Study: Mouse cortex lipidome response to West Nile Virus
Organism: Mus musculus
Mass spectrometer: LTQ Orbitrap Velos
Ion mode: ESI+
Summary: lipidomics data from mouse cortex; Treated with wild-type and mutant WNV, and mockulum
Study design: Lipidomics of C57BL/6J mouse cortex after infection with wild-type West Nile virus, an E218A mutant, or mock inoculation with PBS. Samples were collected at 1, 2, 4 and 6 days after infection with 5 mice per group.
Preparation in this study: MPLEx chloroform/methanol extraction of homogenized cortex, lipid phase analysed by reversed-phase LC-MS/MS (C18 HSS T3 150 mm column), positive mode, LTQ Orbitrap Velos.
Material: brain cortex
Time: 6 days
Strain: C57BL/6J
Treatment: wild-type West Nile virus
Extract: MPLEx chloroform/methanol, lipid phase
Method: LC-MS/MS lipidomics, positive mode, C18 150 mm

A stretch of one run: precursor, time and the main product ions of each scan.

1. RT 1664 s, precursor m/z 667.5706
# m/z  интенсивность
611.354  100
327.220  46
607.346  23
623.334  23
609.395  18
650.149  18
403.005  17
583.358  16
608.425  16
569.431  14
345.309  14
379.273  12
349.005  11
285.102  8
565.133  8
382.979  8
315.325  8
210.984  8
405.085  8
539.328  7
341.330  7
639.561  7
398.176  7
570.661  6
474.078  5
649.508  4
581.924  3

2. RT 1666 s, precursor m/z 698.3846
# m/z  интенсивность
597.219  100
653.281  77
191.143  62
541.156  38
577.517  13
369.181  12
578.522  12
120.966  8
409.062  7
149.096  6
329.100  6
135.080  6
600.506  6
599.494  5
341.305  5
163.149  4
117.091  4
95.085  3
221.082  3
109.101  3

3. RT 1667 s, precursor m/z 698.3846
# m/z  интенсивность
642.476  100
599.489  42
508.276  41
680.505  29
452.095  13
586.532  13
600.619  12
191.134  11
652.739  10
582.846  9
667.301  8
575.460  8
648.429  7
653.473  7
622.695  6
557.379  6
394.361  5
578.225  5
169.092  5
609.605  5
348.342  4
679.327  4
414.361  4
611.370  4
343.964  4
639.450  4
614.140  3
649.352  3

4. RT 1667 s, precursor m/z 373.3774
# m/z  интенсивность
357.136  100
187.096  15
341.182  6
135.039  6
340.175  5
263.235  5
111.043  5
246.963  5
355.301  4
169.087  4
304.363  4
371.273  4
101.060  3
211.117  3

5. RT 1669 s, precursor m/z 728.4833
# m/z  интенсивность
184.037  100
685.491  18
605.430  6
630.657  5
629.638  5
710.643  4
709.866  4
524.514  3

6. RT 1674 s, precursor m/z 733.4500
# m/z  интенсивность
690.125  100
714.505  96
715.962  74
589.942  63
184.026  61
391.187  50
646.241  47
577.339  46
547.493  40
461.260  39
609.933  37
605.454  34
634.409  33
591.437  32
452.673  32
541.095  30
606.501  29
548.373  29
466.532  24
378.158  24
435.322  24
644.434  23
691.362  21
710.946  21
660.601  20
635.378  20
545.218  20
504.233  20

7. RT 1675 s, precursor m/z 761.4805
# m/z  интенсивность
191.143  100
184.073  40
151.075  30
207.137  28
135.080  10
149.095  5
185.076  4
452.217  4
163.148  3

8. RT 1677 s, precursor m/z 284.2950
# m/z  интенсивность
266.234  100
267.220  59
248.242  57
249.213  28
247.257  5
213.264  4
185.223  4
265.309  3

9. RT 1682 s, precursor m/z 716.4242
# m/z  интенсивность
410.138  100
548.137  71
207.083  62
660.453  35
604.334  28
191.126  12
659.738  11
508.331  11
285.162  11
510.282  8
150.981  6
179.175  5
698.505  4
546.353  3

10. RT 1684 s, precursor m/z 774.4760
# m/z  интенсивность
756.510  100
633.520  39
496.399  30
715.474  29
497.432  22
676.664  22
498.560  17
743.563  16
731.565  14
184.115  13
711.771  13
589.458  12
757.240  12
539.531  12
687.395  10
694.608  10
651.440  9
392.297  8
677.445  8
689.419  7
738.546  7
585.239  7
714.392  7
642.406  7
495.439  6
536.370  5
390.421  5
755.338  5

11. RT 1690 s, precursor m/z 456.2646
# m/z  интенсивность
238.027  100

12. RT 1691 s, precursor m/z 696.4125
# m/z  интенсивность
651.356  100
595.293  29
353.187  13

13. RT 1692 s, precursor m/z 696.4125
# m/z  интенсивность
651.511  100
674.325  73
547.578  47
637.387  41
526.809  36
374.196  35
669.251  30
309.338  29
574.489  28
428.319  28
554.376  27
288.286  26
666.219  24
373.322  24
449.402  24
507.455  23
678.869  21
653.332  21
523.508  20
635.294  19
627.332  19
598.525  18
431.280  18
450.978  17
422.351  17
536.239  16
652.552  15
534.288  15

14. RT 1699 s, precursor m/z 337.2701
# m/z  интенсивность
337.273  100
264.239  10
109.101  10
281.266  9
95.086  8
246.228  7
319.308  6
263.237  5
168.138  5
97.101  5
135.117  5
123.116  5
121.101  4
133.100  4
280.261  4
151.015  4
163.148  4
151.146  3
182.966  3
333.161  3
169.143  3
167.105  3
164.110  3
109.956  3

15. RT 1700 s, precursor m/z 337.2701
# m/z  интенсивность
307.283  100
319.233  67
281.233  27
301.376  25
264.257  13
246.271  13
207.016  9
320.231  8
303.129  7
321.025  7
151.041  6
195.179  6
249.200  6
187.188  6
179.201  5
185.168  5
227.264  5
194.031  4
193.187  4
168.095  4
123.078  4
175.201  3

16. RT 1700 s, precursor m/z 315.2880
# m/z  интенсивность
187.111  100
257.888  91
95.085  47
198.802  28
315.291  28
145.830  28
140.991  28
143.068  27
96.134  26
255.225  25
97.863  24

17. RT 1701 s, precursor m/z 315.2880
# m/z  интенсивность
297.295  100
241.230  21
187.126  20
245.213  20
298.196  14
270.265  14
255.130  12
231.078  10
133.112  10
257.182  8
238.146  6
237.179  6
146.987  6
256.184  5
252.085  5
197.218  4
86.117  4
189.223  4
109.010  4
199.208  4
280.265  4
121.094  4
173.187  4
259.258  3

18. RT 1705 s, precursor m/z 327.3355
# m/z  интенсивность
250.992  100
281.228  44
309.184  24
175.039  8
267.075  8
255.191  6
183.094  6
282.249  6
271.166  5
295.181  5
285.348  4
299.230  4
253.219  4
268.219  4
245.209  4
229.085  4
133.005  4

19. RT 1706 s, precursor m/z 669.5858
# m/z  интенсивность
651.631  100
613.292  65
610.509  42
571.685  39
393.427  38
583.846  36
609.679  28
545.281  26
614.355  22
585.425  21
463.329  20
569.512  19
371.037  18
595.175  17
625.112  17
564.888  17
573.771  16
349.399  14
626.600  14
377.262  13
507.356  12
482.395  11
529.420  11
601.468  11
399.207  11
590.545  11
398.345  11
588.454  10

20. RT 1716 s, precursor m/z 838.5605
# m/z  интенсивность
820.544  100
697.546  27
653.585  17
779.486  13
795.625  7
183.931  6
679.556  5
802.589  5
780.591  4

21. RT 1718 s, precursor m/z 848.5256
# m/z  интенсивность
830.570  100
707.480  72
571.531  37
694.546  34
663.624  33
704.408  23
577.482  22
533.390  21
789.611  18
668.564  17
750.669  14
761.372  14
689.530  13
718.538  13
816.517  12
728.561  12
763.370  12
812.601  11
805.532  11
839.673  10
712.709  10
341.232  10
410.719  9
255.178  9
563.426  9
559.558  9
831.711  8
656.527  8

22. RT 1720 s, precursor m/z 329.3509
# m/z  интенсивность
312.335  100
253.006  99
250.974  72
329.351  67
311.282  55
187.128  34
247.152  27
176.980  21
233.177  16
284.207  15
201.141  13
209.192  9
174.967  8
231.156  4

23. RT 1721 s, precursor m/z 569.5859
# m/z  интенсивность
285.297  100
286.301  43
284.295  40
372.991  5
335.848  5
224.809  5
203.850  4
166.944  4
118.028  4
543.549  4
515.412  4
99.112  4
140.939  3

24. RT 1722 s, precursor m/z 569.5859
# m/z  интенсивность
285.254  100
286.217  49
284.253  47

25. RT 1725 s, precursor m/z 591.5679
# m/z  интенсивность
573.424  100
574.471  57
556.495  31
465.527  18
308.310  14
531.629  13
582.273  12
505.672  11
307.302  10
284.222  9
447.468  8
292.134  8
517.410  7
503.222  7
449.496  7
559.624  6
555.509  6
393.241  6
172.176  5
391.254  5
435.415  5
493.497  5
549.292  5
422.449  5
528.160  5
569.392  5
279.305  4
297.294  4

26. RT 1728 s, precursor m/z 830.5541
# m/z  интенсивность
812.578  100
830.566  64
184.009  16
794.527  8
496.335  6
362.189  6
743.515  4

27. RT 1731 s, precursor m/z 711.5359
# m/z  интенсивность
693.358  100
694.333  78
653.205  22
667.601  22
473.856  17
443.068  16
626.193  14
428.212  12
526.520  11
471.357  11
682.546  11
690.146  11
679.597  11
661.046  10
335.241  10
636.331  8
615.633  8
624.219  8
429.487  8
445.280  7
695.176  7
287.114  7
681.613  7
239.164  7
392.405  6
559.661  6
629.786  6
218.073  6

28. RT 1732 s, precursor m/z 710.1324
# m/z  интенсивность
691.559  100
666.403  78
692.441  71
611.507  36
568.390  31
649.385  20
700.907  17
625.217  17
653.581  16
483.473  16
586.447  16
678.589  15
184.048  14
444.198  13
554.550  13
569.447  13
489.385  13
442.048  12
588.613  11
308.137  10
553.419  10
561.485  10
463.483  10
441.293  10
386.203  9
612.256  9
636.345  9
650.511  9

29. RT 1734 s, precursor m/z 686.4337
# m/z  интенсивность
545.506  100
546.596  30
669.716  21
403.232  20
668.511  17
655.532  14
606.400  10
447.488  10
524.473  9
431.031  9
402.286  9
628.344  8
418.129  7
673.455  6
588.648  6
430.131  6
667.745  5
509.036  5
468.189  5
429.225  5
496.513  5
536.582  5
643.660  5
185.130  5
605.538  5
343.286  5
560.384  4
570.760  4

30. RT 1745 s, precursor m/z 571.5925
# m/z  интенсивность
553.549  100
486.015  18
401.455  17
537.850  17
259.996  16
513.200  15
554.451  15
333.273  15
529.657  15
410.663  14
469.915  14
427.318  13
428.281  13
484.202  12
483.503  10
162.002  10
489.682  9
477.295  9
527.277  9
269.156  8
343.233  7
523.165  6
187.126  6
393.264  6
499.239  5
510.403  5
287.129  3
359.267  3

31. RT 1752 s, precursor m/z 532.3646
# m/z  интенсивность
375.171  100
489.293  77
431.233  59
487.296  16
369.335  14
471.283  11
213.125  6
191.143  5
319.109  5
120.966  5
195.003  3

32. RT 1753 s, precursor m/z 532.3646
# m/z  интенсивность
487.308  100
489.337  29
471.316  28
431.231  24
514.369  10

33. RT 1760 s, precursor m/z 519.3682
# m/z  интенсивность
362.187  100
418.249  43
306.125  12
474.312  6

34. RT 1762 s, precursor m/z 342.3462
# m/z  интенсивность
286.281  100
324.332  51
297.131  37
285.310  31
300.222  23
95.127  22
250.283  20
267.317  17
325.207  12
215.031  11
280.947  11
194.185  11
138.128  9
109.979  8
166.106  8
76.089  8
220.270  8
208.142  8
182.028  8
137.175  7
216.107  7
282.281  7
190.181  7
243.938  6
314.285  5
241.116  5
142.017  5
157.075  5

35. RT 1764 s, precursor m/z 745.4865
# m/z  интенсивность
700.424  100
644.407  91
191.043  65
555.284  47
532.213  34
588.406  28
410.225  28
554.337  22
699.526  12
643.756  11
508.447  9
325.183  7
452.167  5
642.128  4
727.408  4
647.604  4
531.068  3

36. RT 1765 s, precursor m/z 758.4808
# m/z  интенсивность
184.073  100
255.231  47
227.200  47
299.060  26
359.027  14
133.086  12
149.045  10
281.050  9
415.041  9
355.070  9
221.083  8
341.019  7
308.045  5
225.043  5
614.657  4
508.047  4
392.059  4
113.008  4
368.796  4
707.386  4
165.958  4
101.951  4
323.021  4
102.117  4
358.734  3
211.206  3
106.850  3

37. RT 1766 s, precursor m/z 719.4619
# m/z  интенсивность
191.143  100
192.146  71
719.460  23
193.149  16
135.080  14
149.096  5
136.083  4
184.072  4
163.147  4
150.099  3

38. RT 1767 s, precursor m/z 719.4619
# m/z  интенсивность
702.518  100
646.434  24
701.713  17
645.477  8
621.563  8
664.404  5
534.278  4
700.821  4
533.234  4

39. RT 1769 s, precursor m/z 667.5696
# m/z  интенсивность
582.312  100
644.280  90
639.319  77
402.027  73
573.065  71
610.033  70
523.282  68
543.272  66
341.288  58
554.429  58
631.617  55
412.358  44
350.999  43
650.281  41
649.172  39
570.578  39
365.262  37
328.040  37
547.506  35
569.694  33
342.052  32
342.928  30
466.289  29
337.323  21
327.327  19
166.900  19
515.959  8

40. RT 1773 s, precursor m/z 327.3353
# m/z  интенсивность
98.984  100
174.992  21
233.035  20
153.069  14
251.047  9
95.085  9
164.920  8
215.068  7
266.987  5

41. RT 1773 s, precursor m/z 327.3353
# m/z  интенсивность
250.997  100
309.300  26
267.138  13
281.216  12
282.152  11
175.101  10
268.249  6
177.091  6
253.276  6
271.246  5
310.152  4
226.276  4
215.246  4
285.269  4
235.250  4
131.084  3

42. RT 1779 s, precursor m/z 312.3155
# m/z  интенсивность
295.276  100
277.270  49
294.267  7
276.242  5
275.332  5

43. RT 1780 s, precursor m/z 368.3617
# m/z  интенсивность
350.309  100
336.344  48
351.144  21
256.213  16
338.402  14
323.169  11
200.053  9
333.222  9
308.209  8
106.067  8
310.091  8
265.109  6
326.369  6
311.284  6
270.276  6
294.362  5
176.028  5
130.109  5
327.055  5
351.984  5
175.128  5
253.115  5
284.190  4
242.166  4
251.254  4
298.298  4
340.373  4
239.036  4

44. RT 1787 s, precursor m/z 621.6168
# m/z  интенсивность
311.310  100
310.356  52
312.290  45
603.661  13
184.049  8
604.560  7
577.543  7
563.373  6
536.397  5
365.214  5
276.336  4
561.621  4
537.328  3
578.403  3

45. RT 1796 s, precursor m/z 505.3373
# m/z  интенсивность
488.272  100
487.380  98
460.460  44
469.514  22
462.282  21
496.851  21
198.929  20
461.381  20
445.249  20
420.013  19
423.343  18
473.540  15
446.812  13
447.440  13
281.202  11
283.050  11
451.426  11
442.535  11
202.130  10
431.372  9
412.192  9
361.410  8
297.062  8
238.238  8
267.223  8
221.110  8
417.508  8
373.293  8

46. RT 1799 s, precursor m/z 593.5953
# m/z  интенсивность
310.262  100
575.487  38
284.240  37
311.331  10
576.496  8
339.972  7
312.241  6
535.272  5
549.557  3
293.172  3

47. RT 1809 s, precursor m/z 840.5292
# m/z  интенсивность
822.561  100
840.523  23
804.577  21
699.577  11
655.613  7
663.464  7
341.277  5
761.467  5
786.547  5
779.364  5
310.346  5
681.631  4
823.326  4
724.561  4
742.726  3

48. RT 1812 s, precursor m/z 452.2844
# m/z  интенсивность
434.324  100
435.361  88
407.398  82
420.407  37
367.223  31
378.272  27
232.136  24
392.423  22
394.427  19
404.098  18
406.703  18
433.371  16
334.259  15
350.337  14
416.470  14
296.240  13
252.271  12
229.242  11
402.346  11
288.095  11
163.091  10
373.320  10
132.054  10
408.334  10
339.748  9
291.283  9
154.997  9
347.269  8

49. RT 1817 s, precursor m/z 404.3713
# m/z  интенсивность
330.245  100
137.018  30
404.375  20
329.242  16
387.265  6
138.022  3

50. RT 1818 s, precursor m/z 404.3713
# m/z  интенсивность
330.255  100
329.300  27
387.264  17
136.946  14
386.304  11
321.187  6
344.067  5
331.195  4

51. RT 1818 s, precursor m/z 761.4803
# m/z  интенсивность
184.073  100
219.174  39
185.077  12
761.471  4
